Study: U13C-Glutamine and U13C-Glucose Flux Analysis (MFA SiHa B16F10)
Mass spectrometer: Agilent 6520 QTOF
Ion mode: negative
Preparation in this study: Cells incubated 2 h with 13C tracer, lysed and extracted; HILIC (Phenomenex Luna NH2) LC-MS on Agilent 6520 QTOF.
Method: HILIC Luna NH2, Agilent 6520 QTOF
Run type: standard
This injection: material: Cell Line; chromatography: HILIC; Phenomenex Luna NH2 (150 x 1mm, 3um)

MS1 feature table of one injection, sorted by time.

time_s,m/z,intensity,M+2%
1099,289.074,2.5e3,-
1099,196.909,2.3e3,-
1099,225.013,1.7e3,-
1099,219.056,1.6e3,-
1099,514.950,1.4e3,-
1099,442.017,1.2e3,-
1099,330.909,1.1e3,-
1099,320.167,9.1e2,-
1100,173.081,2.0e3,-
1100,291.038,2.0e3,-
1100,269.039,1.7e3,-
1100,317.106,1.5e3,-
1100,489.279,1.2e3,-
1100,255.237,1.0e3,-
1100,176.941,9.4e2,-
1101,312.991,2.0e3,-
1101,233.062,2.0e3,-
1101,439.964,1.7e3,-
1101,348.920,1.6e3,-
1101,376.823,1.1e3,-
1102,233.069,1.9e3,-
1102,297.055,1.7e3,-
1102,508.679,1.7e3,-
1102,146.045,1.6e3,-
1102,430.955,1.6e3,-
1102,257.012,1.4e3,-
1102,186.983,1.1e3,-
1103,245.089,1.3e3,-
1103,265.154,1.2e3,-
1103,190.058,1.0e3,-
1103,276.107,1.0e3,-
1103,473.288,1.0e3,-
1103,232.070,9.9e2,-
1103,175.168,9.6e2,-
1104,248.049,1.4e3,-
1104,257.932,1.0e3,-
1104,115.010,9.2e2,-
1105,157.021,2.3e3,-
1105,219.059,1.5e3,-
1105,442.024,1.2e3,-
1105,375.180,1.1e3,-
1106,197.003,2.2e3,-
1106,432.268,2.0e3,-
1106,192.075,1.9e3,-
1106,239.028,1.1e3,-
1106,448.260,1.1e3,-
1107,444.964,1.3e3,-
1107,351.101,1.2e3,-
1107,247.064,1.2e3,-
1107,202.061,1.1e3,-
1107,375.823,1.1e3,-
1107,357.093,9.2e2,-
1108,177.044,2.4e3,-
1108,241.011,2.4e3,-
1108,514.950,1.3e3,-
1108,456.825,1.2e3,-
1108,438.785,1.1e3,-
1108,956.974,1.0e3,-
1108,170.010,9.4e2,-
1108,220.071,9.4e2,-
1108,161.053,9.4e2,-
1109,205.043,2.1e3,-
1109,277.127,1.5e3,-
1109,186.980,1.4e3,-
1109,208.943,1.2e3,-
1109,116.967,1.1e3,-
1109,340.986,1.0e3,-
1110,176.901,1.5e3,-
1110,243.090,1.4e3,-
1110,255.241,1.3e3,-
1110,204.023,1.0e3,-
1110,286.920,1.0e3,-
1110,178.992,9.3e2,-
1111,331.000,2.0e3,-
1111,269.034,1.1e3,-
1111,381.160,9.7e2,-
1112,211.081,2.1e3,-
1112,311.897,1.4e3,-
1112,257.935,1.1e3,-
1113,226.992,2.5e3,-
1113,490.868,2.4e3,-
1113,131.041,2.1e3,-
1113,416.270,1.1e3,-
1113,214.922,1.0e3,-
1113,155.067,9.3e2,-
1114,255.023,1.6e3,-
1114,390.972,9.1e2,-
1115,488.870,1.4e3,-
1115,161.899,1.3e3,-
1115,277.123,1.3e3,-
1115,456.832,1.2e3,-
1115,475.296,9.9e2,-
1116,263.109,1.6e3,-
1116,430.846,1.1e3,-
1117,317.906,2.2e3,-
1117,491.870,1.9e3,-
1118,489.870,2.1e3,-
1118,289.063,2.0e3,-
1118,248.977,1.4e3,-
1118,73.036,1.1e3,-
1119,314.900,2.3e3,-
1119,486.870,1.8e3,-
1119,388.972,1.2e3,-
1120,320.907,2.2e3,-
1120,530.977,1.2e3,-
1120,311.902,1.1e3,-
1120,528.969,9.6e2,-
1120,412.082,9.3e2,-
1121,274.890,1.7e3,-
1121,297.011,1.5e3,-
1122,116.034,1.4e3,-
1122,335.156,9.2e2,-
1123,425.099,1.8e3,-
1123,116.031,1.6e3,-
1124,85.036,1.5e3,-
1124,209.073,1.3e3,-
1124,87.015,1.0e3,-
1124,418.910,9.4e2,-
1125,345.020,1.6e3,-
1125,263.113,1.3e3,-
1126,450.952,2.4e3,-
1126,314.904,1.9e3,-
1126,410.085,1.6e3,-
1126,255.238,1.0e3,-
1127,378.998,1.9e3,-
1127,442.017,1.5e3,-
1127,441.001,9.7e2,-
1128,296.004,2.5e3,-
1128,415.892,1.3e3,-
1128,146.036,1.3e3,-
1128,377.190,1.0e3,-
1129,198.990,1.1e3,-
1129,440.993,9.8e2,-
1129,255.242,9.6e2,-
1131,968.006,1.1e3,-
1131,424.015,9.8e2,-
1132,366.944,1.5e3,-
1133,212.980,2.2e3,-
1133,620.023,1.8e3,-
1133,444.935,1.3e3,-
1134,238.994,1.2e3,-
1134,314.019,9.4e2,-
1135,297.031,9.7e2,-
1137,233.050,1.4e3,-
1137,473.294,1.1e3,-
1137,161.898,9.2e2,-
1138,226.986,1.3e3,-
1138,309.517,1.3e3,-
1138,377.189,1.1e3,-
1138,187.044,1.0e3,-
1138,223.033,9.2e2,-
1139,465.290,1.6e3,-
1139,361.196,1.5e3,-
1139,234.085,9.2e2,-
1140,448.265,1.0e3,-
1141,385.057,2.4e3,-
1141,214.931,1.4e3,-
1141,390.976,1.0e3,-
1142,177.046,2.4e3,-
1143,162.899,1.9e3,-
1143,280.994,1.6e3,-
1143,417.242,1.2e3,-
1143,132.036,1.1e3,-
1143,373.978,1.1e3,-
1144,146.033,1.4e3,-
1144,317.901,1.2e3,-
1145,316.907,1.7e3,-
1145,272.893,1.5e3,-
1145,233.054,1.2e3,-
1145,260.926,9.6e2,-
1146,578.817,1.2e3,-
1146,257.935,1.2e3,-
1146,175.170,9.4e2,-
1147,121.035,2.3e3,-
1147,411.084,1.3e3,-
1148,417.231,1.1e3,-
1148,431.228,1.0e3,-
1149,806.991,1.3e3,-
1149,448.259,9.3e2,-
1150,311.908,2.1e3,-
1150,189.009,1.9e3,-
1150,518.857,1.3e3,-
1151,348.925,1.4e3,-
1151,438.297,1.0e3,-
1152,299.065,9.3e2,-
1153,417.235,1.2e3,-
1153,247.059,1.1e3,-
1154,318.897,2.5e3,-
1154,288.967,1.7e3,-
1154,315.901,1.2e3,-
1155,291.110,1.9e3,-
1155,273.013,1.1e3,-
1156,331.002,2.4e3,-
1156,189.012,2.2e3,-
1156,210.935,1.2e3,-
1156,295.896,9.7e2,-
1156,409.203,9.5e2,-
1156,254.917,9.5e2,-
1156,486.876,9.3e2,-
1157,413.887,2.2e3,-
1157,208.941,2.0e3,-
1157,340.971,1.7e3,-
1157,329.058,1.6e3,-
1157,248.980,1.6e3,-
1157,195.913,1.5e3,-
1157,366.941,1.5e3,-
1157,415.887,1.5e3,-
1157,116.968,1.4e3,-
1157,314.893,1.4e3,-
1157,473.287,1.3e3,-
1157,155.066,1.3e3,-
1157,418.921,1.3e3,-
1157,259.928,1.2e3,-
1157,254.031,1.2e3,-
1157,448.263,1.1e3,-
1157,176.903,1.0e3,-
1157,309.864,9.4e2,-
1157,462.973,9.1e2,-
1158,444.953,1.6e3,-
1158,233.048,1.6e3,-
1158,277.126,1.5e3,-
1158,356.997,1.5e3,-
1158,416.273,1.4e3,-
1158,452.308,1.4e3,-
1158,415.882,1.3e3,-
1158,489.287,1.1e3,-
1158,369.003,9.2e2,-
1159,261.132,1.5e3,-
1159,138.940,1.4e3,-
1159,291.037,1.4e3,-
1159,320.167,1.1e3,-
1159,455.834,9.6e2,-
1160,318.894,2.3e3,-
1160,413.882,2.0e3,-
1160,236.877,1.9e3,-
1160,416.887,1.7e3,-
1160,361.194,1.6e3,-
1160,254.026,1.4e3,-
1160,255.239,1.3e3,-
1160,272.104,1.1e3,-
1160,314.983,9.3e2,-
1160,477.284,9.3e2,-
1160,477.849,9.2e2,-
1161,334.150,2.0e3,-
1161,291.107,1.8e3,-
1161,196.911,1.7e3,-
1161,315.853,1.2e3,-
1161,175.169,1.2e3,-
1161,314.018,1.1e3,-
1161,176.938,1.0e3,-
1161,431.233,1.0e3,-
1161,581.966,9.7e2,-
1162,211.083,2.3e3,-
1162,289.066,1.8e3,-
1162,296.084,9.8e2,-
1162,275.889,9.8e2,-
1162,220.070,9.5e2,-
1162,332.990,9.4e2,-
1163,239.877,2.3e3,-
1163,996.011,2.3e3,-
1163,210.982,1.9e3,-
1163,354.863,1.8e3,-
1163,252.930,1.8e3,-
1163,256.968,1.6e3,-
1163,1001.918,1.6e3,-
1163,388.837,1.2e3,-
1163,697.282,1.1e3,-
1163,93.041,1.1e3,-
1163,410.892,1.0e3,-
1163,418.244,9.9e2,-
1163,387.836,9.4e2,-
1164,416.883,1.6e3,-
1164,390.855,1.4e3,-
1164,343.055,1.0e3,-
1164,448.008,9.2e2,-
1165,432.265,1.9e3,-
1165,225.084,1.0e3,-
1165,577.820,9.5e2,-
1165,166.978,9.3e2,-
1165,455.827,9.3e2,-
1165,454.796,9.2e2,-
1166,192.019,1.0e3,-
1166,515.956,9.9e2,-
1167,286.920,1.5e3,-
1167,444.961,1.4e3,-
1167,522.980,1.1e3,-
1167,276.109,9.3e2,-
1168,330.908,1.8e3,-
1168,535.815,1.5e3,-
1168,377.190,1.3e3,-
1169,369.007,9.7e2,-
1169,432.840,9.4e2,-
1170,318.157,1.5e3,-
1170,261.134,1.4e3,-
1170,434.975,1.3e3,-
1170,473.290,1.2e3,-
1170,438.292,1.1e3,-
1171,377.193,1.0e3,-
1172,121.035,1.4e3,-
1172,361.190,1.3e3,-
1172,455.834,1.1e3,-
1172,175.168,9.8e2,-
1173,176.901,1.1e3,-
1174,490.810,1.5e3,-
1174,457.836,1.3e3,-
1174,78.965,9.6e2,-
1176,334.152,1.7e3,-
1176,210.999,1.6e3,-
1176,314.885,1.2e3,-
1176,147.023,1.2e3,-
1177,371.875,2.0e3,-
1177,133.012,1.8e3,-
1177,522.986,9.7e2,-
1178,166.981,1.8e3,-
1178,197.998,1.4e3,-
1178,181.020,1.2e3,-
1178,259.924,1.2e3,-
1179,500.844,9.5e2,-
1180,261.131,1.2e3,-
1181,289.069,1.7e3,-
1181,233.048,1.5e3,-
1182,322.937,1.7e3,-
1182,465.286,1.1e3,-
1182,291.034,1.1e3,-
1183,223.036,9.2e2,-
1184,340.989,1.7e3,-
1184,287.120,1.4e3,-
1184,155.067,1.2e3,-
1184,331.116,1.1e3,-
1184,550.773,1.1e3,-
1184,332.991,9.9e2,-
1185,209.071,1.5e3,-
1185,353.128,9.6e2,-
1186,354.867,1.5e3,-
1186,432.840,1.3e3,-
1186,400.907,9.8e2,-
1186,319.143,9.5e2,-
1187,432.835,1.3e3,-
1188,226.953,1.4e3,-
1189,490.808,2.4e3,-
1189,372.966,1.6e3,-
1189,413.883,1.5e3,-
1189,468.851,1.0e3,-
1189,295.893,1.0e3,-
1189,475.291,9.6e2,-
1190,187.051,1.6e3,-
1190,273.017,1.4e3,-
1190,116.969,1.1e3,-
1191,234.877,1.5e3,-
1191,454.803,1.0e3,-
1191,254.918,9.8e2,-
1193,287.124,1.9e3,-
1193,252.933,1.7e3,-
1194,133.018,1.4e3,-
1194,416.275,1.2e3,-
1194,210.981,1.1e3,-
1195,331.001,2.2e3,-
1195,261.069,1.3e3,-
1195,155.065,1.2e3,-
1195,475.300,1.2e3,-
1195,706.004,1.1e3,-
1195,339.903,1.1e3,-
1195,369.006,1.0e3,-
1195,156.902,1.0e3,-
1195,376.109,1.0e3,-
1195,332.985,1.0e3,-
1195,276.885,9.3e2,-
1196,447.091,1.5e3,-
1196,233.050,1.5e3,-
1196,286.116,1.5e3,-
1196,261.134,1.3e3,-
1196,439.888,9.3e2,-
1197,440.881,2.2e3,-
1197,594.775,1.5e3,-
1197,256.967,1.5e3,-
1197,448.262,1.0e3,-
1198,286.919,1.6e3,-
1198,413.882,1.5e3,-
1198,612.793,1.2e3,-
1198,178.991,1.0e3,-
1198,296.087,1.0e3,-
1199,968.004,1.1e3,-
1199,232.070,9.4e2,-
1200,413.832,1.8e3,-
1200,133.016,1.6e3,-
1200,390.863,1.5e3,-
1200,332.991,9.3e2,-
1201,197.000,2.3e3,-
1201,552.817,1.5e3,-
1201,261.073,1.3e3,-
1202,489.287,9.7e2,-
1202,360.946,9.5e2,-
1202,491.808,9.2e2,-
1203,225.009,1.7e3,-
1203,170.009,1.3e3,-
1203,248.981,1.2e3,-
1203,175.962,1.1e3,-
1204,256.970,1.7e3,-
1204,286.055,9.8e2,-
1204,195.914,9.5e2,-
